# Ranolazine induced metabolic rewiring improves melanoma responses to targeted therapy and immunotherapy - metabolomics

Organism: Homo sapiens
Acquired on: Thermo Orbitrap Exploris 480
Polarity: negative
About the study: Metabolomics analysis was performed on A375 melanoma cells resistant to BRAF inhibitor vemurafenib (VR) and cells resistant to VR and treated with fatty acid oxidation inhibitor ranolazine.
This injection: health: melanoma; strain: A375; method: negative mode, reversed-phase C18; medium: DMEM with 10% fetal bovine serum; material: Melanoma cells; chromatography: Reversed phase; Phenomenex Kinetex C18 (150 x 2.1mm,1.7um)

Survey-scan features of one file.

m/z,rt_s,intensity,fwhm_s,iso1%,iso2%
683.583,198,1.7e5,2,-,-
433.333,198,1.7e5,2,-,-
104.582,198,1.1e5,2,-,-
729.552,198,9.4e4,2,-,-
79.624,198,9.0e4,2,-,-
104.331,198,3.9e5,5,-,-
785.670,198,2.9e5,6,-,-
79.513,198,1.9e5,2,-,-
100.827,198,1.4e5,2,-,-
615.548,198,1.3e5,4,-,-
757.566,198,1.2e5,2,-,-
561.365,198,1.0e5,2,-,-
80.975,198,7.4e4,4,-,-
327.180,198,6.6e4,3,-,-
395.258,199,1.6e5,6,-,-
104.330,199,9.7e4,4,-,-
203.082,199,2.2e5,4,-,-
687.596,199,7.7e4,5,-,-
227.399,199,5.8e5,2,-,-
611.384,199,1.6e5,5,-,-
688.581,199,7.7e4,2,-,-
134.865,200,7.2e4,2,-,-
393.304,200,9.6e4,4,-,-
851.556,200,6.2e4,3,-,-
157.052,200,4.2e5,2,-,-
171.067,200,3.1e5,3,-,-
159.067,200,2.3e5,1,-,-
169.051,200,6.0e4,2,-,-
293.179,201,8.0e4,7,-,-
98.320,201,1.8e5,5,-,-
441.263,201,1.7e5,2,-,-
535.403,201,1.5e5,2,-,-
647.306,201,1.1e5,2,-,-
168.034,201,1.0e5,2,-,-
172.958,201,8.7e4,5,-,-
125.900,201,7.3e4,2,-,-
398.258,201,7.1e4,2,-,-
351.251,201,6.5e4,4,-,-
457.216,201,6.5e4,2,-,-
98.819,201,6.0e4,6,-,-
113.024,201,5.7e4,2,-,-
461.203,201,5.5e4,5,-,-
133.052,201,2.8e5,2,-,-
655.456,201,1.1e5,5,-,-
513.356,201,9.6e4,2,-,-
160.911,201,5.9e4,20,-,-
141.924,201,5.8e4,5,-,-
141.017,201,6.6e5,3,-,-
96.960,201,6.9e4,3,-,-
681.553,202,5.2e4,6,-,-
115.004,202,8.4e4,3,-,-
337.236,202,5.1e4,12,-,-
313.165,202,5.9e4,3,-,-
239.060,202,5.8e4,10,-,-
875.566,202,3.1e5,9,-,-
443.259,202,7.7e4,4,-,-
572.482,202,5.7e4,10,-,-
266.151,202,5.6e4,9,-,-
279.127,202,5.3e4,2,-,-
355.286,202,5.0e4,2,-,-
612.386,203,7.9e4,2,-,-
157.052,203,5.1e5,2,-,-
171.068,203,5.1e5,2,-,-
429.213,203,3.0e5,1,-,-
159.067,203,2.0e5,1,-,-
757.525,203,8.5e4,6,52,-
731.436,203,8.5e4,12,-,-
588.342,203,4.2e5,10,-,-
107.036,203,4.1e5,2,-,-
299.099,203,3.6e5,16,-,-
133.052,203,2.5e5,2,-,-
445.239,203,2.1e5,10,-,-
295.264,203,1.3e5,2,-,-
597.368,203,8.4e4,6,-,-
90.010,203,6.7e4,2,-,-
365.164,204,1.7e5,22,-,-
876.569,204,1.4e5,7,34,-
535.403,204,1.1e5,2,-,-
761.517,204,1.0e5,4,-,-
417.293,204,9.2e4,2,-,-
242.176,204,5.7e4,6,-,-
478.294,204,7.5e4,6,-,-
417.156,204,7.0e4,11,-,-
653.573,204,6.9e4,2,-,-
699.497,204,5.3e4,2,-,-
227.402,204,2.9e5,1,-,-
73.030,204,6.4e4,5,-,-
485.272,205,3.7e5,6,33,-
569.329,205,3.0e5,12,-,-
680.549,205,2.1e5,8,-,-
571.340,205,8.6e4,3,-,-
65.260,205,5.3e4,10,-,-
92.928,205,1.3e5,5,-,-
136.863,205,5.0e4,12,-,-
570.331,205,9.8e4,7,-,-
98.320,205,7.7e4,3,-,-
133.992,205,5.9e4,5,-,-
753.548,205,5.4e4,6,-,-
394.298,205,5.2e4,4,-,-
327.180,205,5.1e4,6,-,-
194.049,206,1.6e5,16,-,-
513.355,206,7.3e4,4,51,-
443.259,206,5.5e4,6,-,-
649.303,207,5.5e4,4,-,-
241.074,207,5.4e4,5,-,-
160.937,207,8.1e4,2,-,-
515.282,207,6.0e4,9,-,-
656.459,207,5.7e4,4,-,-
85.029,207,5.2e4,4,-,-
732.438,207,5.2e4,9,-,-
449.340,207,6.8e5,3,-,-
589.336,207,4.5e5,11,-,-
443.242,207,4.4e5,11,-,-
679.546,207,4.0e5,11,-,-
653.459,207,2.5e5,9,48,-
571.326,207,1.3e5,3,-,-
429.244,207,7.9e4,3,-,-
585.360,207,7.5e4,9,40,-
240.081,207,7.2e4,10,-,-
389.325,207,6.3e4,1,-,-
307.194,207,5.5e4,6,-,-
171.067,207,3.5e5,2,-,-
755.527,207,1.5e5,5,57,-
143.036,207,1.4e5,3,-,-
161.046,207,1.4e5,2,-,-
173.083,207,1.3e5,2,-,-
399.252,207,1.1e5,8,-,-
538.377,208,6.3e4,12,-,-
451.338,208,1.9e5,3,34,-
459.369,208,1.4e5,4,34,-
237.098,208,6.2e4,9,-,-
411.234,208,6.2e4,16,-,-
678.553,208,4.9e5,14,-,-
375.276,208,2.0e5,16,-,-
450.344,208,1.8e5,3,-,-
823.645,208,1.5e5,7,-,-
615.360,208,1.3e5,6,-,-
705.571,208,1.3e5,6,-,-
389.324,208,8.4e4,4,-,-
688.582,208,8.0e4,3,-,-
302.073,208,6.9e4,8,-,-
424.274,208,6.4e4,8,-,-
299.150,208,5.2e4,9,-,-
157.052,209,6.6e5,1,-,-
171.067,209,4.8e5,1,-,-
159.067,209,4.6e5,1,-,-
173.083,209,1.5e5,1,-,-
468.290,209,5.1e4,6,-,-
146.966,209,1.5e5,8,-,-
407.266,210,5.7e4,15,-,-
135.895,210,5.9e5,2,6,41
131.990,210,6.0e4,5,-,-
367.215,210,5.3e4,17,-,-
365.247,210,4.9e5,15,22,33
127.001,210,4.6e5,10,-,-
89.024,210,3.2e5,10,-,-
132.900,210,3.0e5,1,-,-
92.928,210,2.9e5,14,-,-
821.647,210,2.8e5,10,55,-
429.213,210,2.2e5,2,-,-
467.287,210,2.1e5,14,-,-
143.991,210,1.5e5,13,-,-
761.516,210,1.1e5,2,-,-
446.170,210,1.1e5,10,-,-
215.033,210,9.3e4,2,-,-
453.271,210,7.8e4,11,-,-
824.646,210,7.2e4,3,-,-
585.529,210,6.9e4,9,-,-
421.309,210,5.7e4,4,-,-
155.866,210,5.7e4,4,-,-
241.108,210,5.5e4,6,-,-
243.160,210,5.0e4,6,-,-
703.598,210,5.0e4,6,-,-
701.594,210,3.9e5,26,-,-
614.358,210,3.8e5,9,-,-
901.581,210,2.4e5,9,-,-
397.255,210,2.4e5,9,30,-
248.973,210,2.4e5,65,-,-
368.266,210,2.4e5,18,-,-
704.569,210,2.0e5,8,-,-
425.185,210,1.6e5,7,-,-
596.348,210,1.4e5,6,34,-
121.030,210,1.3e5,6,-,-
470.261,210,1.0e5,7,-,-
201.958,210,9.8e4,4,-,-
544.450,210,9.6e4,2,41,40
240.077,210,9.3e4,13,-,-
680.478,210,9.3e4,8,49,-
343.267,210,9.2e4,5,-,-
444.245,210,8.6e4,2,-,-
366.222,210,8.4e4,7,-,-
598.497,210,7.3e4,3,-,-
418.344,210,6.5e4,9,-,-
313.165,210,6.0e4,10,-,-
911.566,210,6.0e4,2,-,-
699.497,210,5.3e4,2,-,-
753.548,210,5.1e4,4,-,-
158.082,210,5.0e4,9,-,-
612.384,210,4.9e4,2,-,-
121.944,211,9.9e4,11,-,-
